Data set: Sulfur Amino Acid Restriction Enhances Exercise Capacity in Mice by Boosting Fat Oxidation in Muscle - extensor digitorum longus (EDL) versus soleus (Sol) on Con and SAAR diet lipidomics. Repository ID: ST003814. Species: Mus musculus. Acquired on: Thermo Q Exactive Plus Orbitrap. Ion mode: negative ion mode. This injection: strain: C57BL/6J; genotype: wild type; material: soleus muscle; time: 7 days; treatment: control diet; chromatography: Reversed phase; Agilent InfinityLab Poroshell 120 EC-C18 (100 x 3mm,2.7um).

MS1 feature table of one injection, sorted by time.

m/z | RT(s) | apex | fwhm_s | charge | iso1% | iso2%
775.755 | 963 | 1.6e5 | 13 | 1 | 63 | -
985.738 | 963 | 1.5e5 | 25 | 1 | 63 | -
745.544 | 963 | 1.4e5 | 6 | - | - | -
884.579 | 965 | 5.4e5 | 10 | 1 | 57 | -
800.661 | 965 | 3.2e5 | 10 | 1 | 49 | -
891.718 | 965 | 2.6e5 | 10 | 1 | 59 | -
875.713 | 965 | 2.4e5 | 10 | - | - | -
720.548 | 965 | 2.1e5 | 7 | - | - | -
661.651 | 965 | 1.7e5 | 17 | - | - | -
639.522 | 965 | 1.6e5 | 14 | - | - | -
951.716 | 965 | 1.5e5 | 24 | 1 | 60 | -
721.545 | 966 | 8.5e5 | 10 | 1 | 43 | -
724.517 | 966 | 4.2e5 | 10 | - | - | -
680.512 | 966 | 3.7e5 | 10 | 1 | 39 | -
950.692 | 966 | 3.0e5 | 13 | - | - | -
785.646 | 966 | 2.6e5 | 10 | 1 | 60 | -
808.666 | 966 | 2.5e5 | 10 | 1 | 52 | -
683.624 | 966 | 2.1e5 | 11 | 1 | 48 | 41
917.649 | 966 | 2.0e5 | 14 | 1 | 70 | 50
697.501 | 966 | 1.8e5 | 13 | - | - | -
744.592 | 966 | 1.4e5 | 11 | - | - | -
984.742 | 966 | 1.1e5 | 7 | - | - | -
956.712 | 966 | 1.0e5 | 8 | - | - | -
723.524 | 966 | 9.9e4 | 6 | - | - | -
710.643 | 968 | 5.7e5 | 11 | 1 | 46 | 13
900.670 | 968 | 3.5e5 | 21 | 1 | 50 | -
663.521 | 968 | 1.7e5 | 11 | - | - | -
854.590 | 968 | 1.7e5 | 10 | - | - | -
807.633 | 968 | 1.6e5 | 13 | - | - | -
509.457 | 968 | 1.4e5 | 34 | - | - | -
862.665 | 969 | 7.6e5 | 13 | 1 | 64 | -
569.437 | 969 | 1.2e5 | 56 | - | - | -
959.654 | 969 | 1.0e5 | 6 | - | - | -
661.440 | 970 | 6.5e5 | 10 | 1 | 46 | -
812.661 | 970 | 5.6e5 | 11 | 1 | 45 | -
969.610 | 970 | 5.4e5 | 10 | 1 | 66 | 30
829.597 | 970 | 3.6e5 | 14 | 1 | 46 | -
997.855 | 970 | 3.6e5 | 13 | 1 | 65 | 23
850.638 | 970 | 2.9e5 | 10 | 1 | 44 | -
477.393 | 970 | 1.9e5 | 8 | - | - | -
915.599 | 970 | 1.5e5 | 11 | 1 | 77 | -
787.612 | 970 | 1.1e5 | 11 | - | - | -
649.590 | 970 | 1.1e5 | 38 | - | - | -
973.810 | 970 | 1.1e5 | 10 | 1 | 80 | -
848.640 | 972 | 8.5e5 | 10 | - | - | -
885.708 | 972 | 5.1e5 | 11 | - | - | -
723.579 | 972 | 3.4e5 | 11 | 1 | 46 | -
689.682 | 972 | 2.0e5 | 10 | 1 | 55 | -
610.580 | 972 | 2.0e5 | 8 | - | - | -
573.489 | 972 | 1.6e5 | 8 | - | - | -
615.442 | 972 | 1.3e5 | 7 | - | - | -
879.657 | 972 | 1.3e5 | 14 | 1 | 68 | -
733.708 | 972 | 1.1e5 | 17 | - | - | -
944.665 | 972 | 1.0e5 | 10 | - | - | -
727.554 | 973 | 9.2e5 | 10 | - | - | -
479.483 | 973 | 4.1e5 | 50 | 1 | 35 | -
756.590 | 973 | 2.9e5 | 13 | 1 | 25 | -
805.765 | 973 | 1.5e5 | 14 | 1 | 56 | -
828.595 | 975 | 6.5e5 | 15 | - | - | -
655.564 | 975 | 5.9e5 | 8 | 1 | 39 | -
665.537 | 975 | 2.1e5 | 14 | 1 | 47 | -
978.733 | 975 | 1.7e5 | 25 | - | - | -
886.592 | 975 | 1.6e5 | 18 | - | - | -
820.646 | 975 | 1.5e5 | 13 | 1 | 61 | -
818.593 | 975 | 1.5e5 | 59 | 1 | 78 | -
421.405 | 975 | 1.4e5 | 17 | - | - | -
637.593 | 975 | 1.3e5 | 13 | - | - | -
827.598 | 976 | 6.2e5 | 13 | - | - | -
628.546 | 976 | 4.1e5 | 8 | 1 | 50 | 37
798.602 | 976 | 4.0e5 | 14 | 1 | 60 | -
844.688 | 976 | 3.1e5 | 10 | - | - | -
501.432 | 976 | 3.1e5 | 8 | 1 | 45 | -
674.504 | 976 | 3.0e5 | 15 | 1 | 30 | -
592.568 | 976 | 2.0e5 | 10 | - | - | -
713.622 | 976 | 2.0e5 | 14 | 1 | 69 | -
670.533 | 976 | 1.3e5 | 7 | - | - | -
671.529 | 978 | 5.0e5 | 10 | 1 | 43 | -
603.477 | 978 | 3.8e5 | 11 | 1 | 39 | 40
653.469 | 978 | 1.6e5 | 6 | - | - | -
730.340 | 978 | 1.4e5 | 8 | - | - | -
701.323 | 978 | 1.3e5 | 10 | - | - | -
791.749 | 978 | 1.2e5 | 25 | - | - | -
806.604 | 979 | 5.1e5 | 17 | - | - | -
728.343 | 979 | 1.7e5 | 8 | - | - | -
257.819 | 980 | 8.9e5 | 14 | - | - | -
255.822 | 980 | 8.7e5 | 14 | - | - | -
221.843 | 980 | 2.6e5 | 17 | - | - | -
926.686 | 980 | 1.6e5 | 14 | 1 | 66 | -
219.845 | 982 | 4.6e5 | 14 | - | - | -
259.816 | 982 | 3.1e5 | 15 | - | - | -
977.729 | 982 | 2.3e5 | 34 | - | - | -
313.218 | 982 | 1.8e5 | 18 | - | - | -
933.705 | 982 | 1.5e5 | 27 | 1 | 68 | -
523.473 | 982 | 1.4e5 | 15 | - | - | -
549.525 | 982 | 1.2e5 | 49 | - | - | -
591.454 | 982 | 1.2e5 | 6 | - | - | -
888.672 | 982 | 1.1e5 | 10 | - | - | -
551.505 | 982 | 1.0e5 | 28 | - | - | -
832.645 | 983 | 4.7e5 | 10 | 1 | 55 | -
756.355 | 983 | 3.4e5 | 7 | - | - | -
754.358 | 983 | 3.0e5 | 7 | 1 | 51 | -
846.599 | 983 | 2.7e5 | 10 | 1 | 52 | -
636.595 | 983 | 2.2e5 | 10 | - | - | -
938.694 | 983 | 1.4e5 | 7 | - | - | -
865.674 | 983 | 1.1e5 | 21 | - | - | -
696.548 | 985 | 2.8e5 | 10 | - | - | -
673.500 | 985 | 2.4e5 | 8 | - | - | -
699.520 | 985 | 1.9e5 | 21 | - | - | -
872.617 | 985 | 1.4e5 | 10 | - | - | -
849.753 | 985 | 1.1e5 | 11 | - | - | -
773.738 | 985 | 1.1e5 | 38 | - | - | -
700.519 | 986 | 7.0e5 | 10 | 1 | 38 | -
730.575 | 986 | 5.2e5 | 14 | 1 | 41 | 22
822.603 | 986 | 2.3e5 | 8 | - | - | -
299.202 | 986 | 2.2e5 | 11 | - | - | -
703.698 | 986 | 1.5e5 | 13 | - | - | -
639.521 | 986 | 1.5e5 | 11 | - | - | -
521.437 | 986 | 1.0e5 | 13 | - | - | -
931.663 | 987 | 4.1e5 | 11 | 1 | 49 | 36
533.530 | 987 | 2.8e5 | 11 | - | - | -
618.583 | 987 | 1.1e5 | 11 | - | - | -
825.634 | 987 | 1.1e5 | 57 | - | - | -
954.734 | 987 | 1.0e5 | 20 | - | - | -
850.752 | 987 | 1.0e5 | 14 | - | - | -
747.723 | 989 | 4.6e5 | 10 | 1 | 56 | -
799.661 | 989 | 4.4e5 | 11 | 1 | 49 | -
958.681 | 989 | 1.1e5 | 13 | - | - | -
683.527 | 990 | 5.8e5 | 10 | 1 | 43 | -
681.580 | 990 | 5.3e5 | 11 | 1 | 54 | 27
654.604 | 990 | 4.0e5 | 11 | 1 | 39 | -
625.438 | 990 | 1.8e5 | 10 | - | - | -
787.755 | 992 | 3.1e5 | 11 | 1 | 58 | 29
698.632 | 992 | 2.5e5 | 11 | - | - | -
687.666 | 992 | 1.7e5 | 11 | - | - | -
848.617 | 992 | 1.4e5 | 11 | - | - | -
657.579 | 992 | 1.1e5 | 6 | - | - | -
754.658 | 992 | 1.1e5 | 13 | - | - | -
723.560 | 993 | 5.5e5 | 11 | 1 | 46 | -
726.535 | 993 | 3.4e5 | 11 | - | - | -
644.598 | 993 | 3.0e5 | 10 | 1 | 51 | -
899.724 | 993 | 2.5e5 | 13 | - | - | -
944.657 | 993 | 2.4e5 | 10 | 1 | 53 | -
557.437 | 993 | 1.7e5 | 24 | 1 | 39 | -
773.590 | 993 | 1.2e5 | 8 | - | - | -
722.561 | 993 | 1.2e5 | 7 | - | - | -
754.591 | 993 | 1.0e5 | 13 | - | - | -
756.592 | 994 | 8.8e5 | 11 | 1 | 44 | -
742.333 | 994 | 7.5e5 | 14 | 1 | 33 | 43
655.508 | 994 | 6.7e5 | 14 | 1 | 51 | 39
959.722 | 994 | 2.2e5 | 22 | 1 | 63 | -
501.432 | 994 | 2.0e5 | 8 | - | - | -
724.642 | 994 | 1.7e5 | 7 | 1 | 72 | -
682.528 | 994 | 1.7e5 | 10 | - | - | -
962.596 | 994 | 1.0e5 | 8 | - | - | -
654.580 | 996 | 6.3e5 | 13 | 1 | 50 | -
571.453 | 996 | 5.7e5 | 35 | 1 | 45 | -
979.745 | 996 | 4.4e5 | 18 | 1 | 56 | -
627.561 | 996 | 4.1e5 | 10 | 1 | 37 | 33
789.626 | 996 | 2.4e5 | 11 | - | - | -
566.524 | 996 | 2.0e5 | 25 | - | - | -
761.737 | 996 | 1.1e5 | 10 | - | - | -
591.581 | 996 | 1.1e5 | 6 | - | - | -
637.589 | 996 | 1.1e5 | 11 | - | - | -
866.340 | 996 | 1.0e5 | 8 | - | - | -
758.607 | 997 | 4.1e5 | 13 | - | - | -
642.562 | 997 | 1.5e5 | 7 | - | - | -
780.372 | 997 | 1.5e5 | 10 | 3 | 101 | -
782.370 | 997 | 1.4e5 | 11 | - | - | -
709.540 | 997 | 1.2e5 | 10 | - | - | -
845.797 | 997 | 9.9e4 | 21 | - | - | -
669.580 | 999 | 2.2e5 | 11 | 1 | 44 | -
640.634 | 999 | 1.1e5 | 41 | - | - | -
679.511 | 1000 | 6.0e5 | 8 | 1 | 47 | 37
747.559 | 1000 | 3.4e5 | 8 | 1 | 41 | -
753.570 | 1000 | 2.6e5 | 6 | - | - | -
706.527 | 1000 | 2.1e5 | 10 | 1 | 61 | -
750.533 | 1000 | 1.7e5 | 8 | - | - | -
689.537 | 1000 | 1.7e5 | 6 | - | - | -
641.537 | 1000 | 1.4e5 | 15 | - | - | -
685.541 | 1000 | 1.3e5 | 17 | - | - | -
981.873 | 1000 | 1.3e5 | 14 | 1 | 69 | -
547.546 | 1000 | 1.2e5 | 14 | - | - | -
782.608 | 1001 | 1.6e5 | 18 | 1 | 52 | -
877.729 | 1001 | 1.5e5 | 10 | - | - | -
817.801 | 1001 | 1.2e5 | 11 | - | - | -
902.686 | 1003 | 7.5e5 | 11 | 1 | 58 | 19
873.677 | 1003 | 7.3e5 | 7 | 1 | 55 | 16
952.708 | 1003 | 7.2e5 | 10 | 1 | 54 | 18
810.681 | 1003 | 5.1e5 | 10 | 1 | 60 | 20
836.682 | 1003 | 1.3e5 | 7 | - | - | -
928.663 | 1003 | 1.3e5 | 8 | - | - | -
563.541 | 1003 | 1.0e5 | 52 | - | - | -
889.720 | 1004 | 6.2e5 | 11 | 1 | 23 | -
864.671 | 1004 | 4.7e5 | 10 | 1 | 82 | 52
985.735 | 1004 | 2.2e5 | 27 | 1 | 57 | -
667.553 | 1004 | 2.1e5 | 11 | - | - | -
830.608 | 1004 | 1.4e5 | 10 | - | - | -
768.671 | 1004 | 1.2e5 | 10 | - | - | -
729.566 | 1006 | 7.4e5 | 20 | - | - | -
565.521 | 1006 | 5.0e5 | 28 | - | - | -
